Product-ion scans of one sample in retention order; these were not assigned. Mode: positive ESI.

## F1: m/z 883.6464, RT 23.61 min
883.6464 <999>

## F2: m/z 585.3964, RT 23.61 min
585.3961 <999> | 227.2011 <5>

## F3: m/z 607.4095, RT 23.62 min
607.4092 <999> | 309.2787 <8> | 227.2003 <10>

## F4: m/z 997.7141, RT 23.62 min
997.7135 <999>

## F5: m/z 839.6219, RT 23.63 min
839.6204 <999>

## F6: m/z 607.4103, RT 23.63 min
607.4100 <999> | 309.2785 <7> | 227.2008 <9>

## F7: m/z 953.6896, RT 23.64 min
953.6884 <999>

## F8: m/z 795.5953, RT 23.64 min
795.5950 <999> | 607.9130 <9> | 607.4087 <15>

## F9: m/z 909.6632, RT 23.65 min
909.6628 <999> | 840.6253 <18> | 839.6221 <24>

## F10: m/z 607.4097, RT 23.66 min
607.4092 <999> | 309.2793 <8> | 265.9631 <6> | 227.2009 <13>

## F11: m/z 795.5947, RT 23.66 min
795.5943 <999>

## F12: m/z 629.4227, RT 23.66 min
629.4233 <999> | 309.2788 <9> | 227.1999 <15>

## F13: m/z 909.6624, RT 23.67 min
909.6628 <999> | 839.6213 <18>

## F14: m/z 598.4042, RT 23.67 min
598.4055 <999>

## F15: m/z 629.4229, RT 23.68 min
629.4232 <999> | 309.2797 <13> | 227.2008 <19>

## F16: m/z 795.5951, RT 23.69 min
795.5945 <999> | 629.4244 <5>

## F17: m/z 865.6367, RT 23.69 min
865.6367 <999> | 664.4529 <13> | 629.9251 <21> | 629.4230 <20>

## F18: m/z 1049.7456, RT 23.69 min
1049.7450 <999> | 841.5271 <13> | 770.5080 <13> | 769.5048 <26>

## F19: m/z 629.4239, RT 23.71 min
629.4238 <999> | 309.2800 <13> | 227.2013 <20>

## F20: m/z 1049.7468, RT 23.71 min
1049.7463 <999> | 855.5406 <7> | 841.5241 <11> | 770.5085 <11> | 769.5057 <27> | 489.2688 <6>

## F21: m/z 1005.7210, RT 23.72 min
1005.7208 <999> | 797.4985 <8> | 725.4807 <13>

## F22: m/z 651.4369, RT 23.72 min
651.4367 <999> | 620.9208 <8> | 620.4196 <19> | 309.2787 <8> | 227.2007 <12>

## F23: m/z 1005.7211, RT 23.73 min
1005.7205 <999> | 797.5020 <5> | 725.4792 <12>

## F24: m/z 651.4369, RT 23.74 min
651.4358 <999> | 620.4189 <7> | 309.2795 <14> | 227.2012 <16>

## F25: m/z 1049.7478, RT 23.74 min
1049.7458 <999> | 951.6395 <6> | 841.5298 <6> | 770.5106 <12> | 769.5065 <22>

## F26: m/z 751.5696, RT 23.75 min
751.5685 <999> | 652.4399 <9> | 651.9390 <17> | 651.4372 <25>

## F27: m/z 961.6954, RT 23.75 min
961.6937 <999>

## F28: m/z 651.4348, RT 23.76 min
651.4359 <999> | 309.2785 <16> | 227.2011 <28>

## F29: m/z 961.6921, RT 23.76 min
961.6931 <999> | 681.4565 <8>

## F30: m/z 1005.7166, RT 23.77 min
1005.7204 <999> | 797.5023 <7> | 726.4808 <7> | 725.4801 <9>

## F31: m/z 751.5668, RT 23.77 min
751.5688 <999> | 652.4380 <19> | 651.9369 <50> | 651.4357 <69>

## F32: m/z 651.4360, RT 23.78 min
651.4365 <999> | 310.2826 <7> | 309.2788 <16> | 227.2003 <32>

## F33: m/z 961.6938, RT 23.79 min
961.6940 <999> | 827.7078 <8> | 681.4539 <8>

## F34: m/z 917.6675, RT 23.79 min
917.6678 <999>

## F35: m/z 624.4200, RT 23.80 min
624.4201 <999>

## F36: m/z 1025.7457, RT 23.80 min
1025.7460 <999> | 1023.7292 <48> | 743.4922 <16> | 727.4965 <15>

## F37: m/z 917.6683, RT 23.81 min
917.6663 <999>

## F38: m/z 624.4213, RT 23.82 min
624.9212 <743> | 624.4193 <999>

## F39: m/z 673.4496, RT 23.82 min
673.4484 <999> | 642.9320 <7> | 642.4286 <14> | 309.2783 <14> | 227.1999 <18>

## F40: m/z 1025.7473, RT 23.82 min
1025.7439 <999> | 1023.7274 <47> | 743.4928 <20>

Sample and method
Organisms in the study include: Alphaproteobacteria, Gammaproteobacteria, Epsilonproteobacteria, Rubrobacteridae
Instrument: maXis
This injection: material: bacterial cells; extract: acetone extract of biomass; method: C18 reversed phase, positive ESI, maXis QToF
Title: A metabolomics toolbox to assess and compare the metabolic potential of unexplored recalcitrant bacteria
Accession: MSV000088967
